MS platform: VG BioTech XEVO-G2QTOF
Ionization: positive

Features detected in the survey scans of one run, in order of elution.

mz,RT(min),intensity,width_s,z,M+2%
460.208,0.99,5.6e2,2,-,-
98.059,0.99,3.9e2,1,-,-
567.132,0.99,3.7e2,1,-,-
576.131,0.99,3.7e2,1,-,-
382.045,0.99,3.6e2,2,-,-
214.062,0.99,9.1e2,2,-,-
310.085,0.99,5.0e2,1,-,-
329.137,0.99,5.0e2,2,-,-
281.109,0.99,4.7e2,1,-,-
555.152,0.99,4.0e2,1,-,-
543.125,1.00,6.6e2,0,-,-
236.018,1.00,7.3e2,1,-,-
235.094,1.00,5.3e2,1,-,-
129.055,1.00,5.0e2,1,-,-
333.140,1.00,4.5e2,1,-,-
183.072,1.00,4.5e2,1,-,-
211.063,1.00,3.9e2,3,-,-
543.135,1.00,7.5e2,1,-,-
132.050,1.00,7.3e2,1,-,-
513.968,1.00,5.1e2,1,-,-
325.083,1.00,4.8e2,1,-,-
344.082,1.00,4.8e2,1,-,-
664.129,1.00,4.4e2,1,-,-
410.063,1.00,4.0e2,1,-,-
136.061,1.00,3.7e2,1,-,-
313.139,1.00,9.0e2,1,-,-
241.156,1.00,8.7e2,2,-,-
98.985,1.00,7.3e2,3,-,-
519.147,1.00,6.2e2,1,-,-
157.015,1.01,4.8e2,3,-,-
146.065,1.01,4.0e2,3,-,-
346.043,1.01,6.0e2,1,-,-
438.064,1.01,5.8e2,1,-,-
504.154,1.01,4.9e2,2,-,-
476.009,1.01,7.4e2,1,1,53
410.071,1.01,5.6e2,1,-,-
229.155,1.01,4.6e2,2,-,-
215.135,1.01,4.4e2,0,-,-
664.114,1.01,3.8e2,1,-,-
283.123,1.01,5.7e2,1,-,-
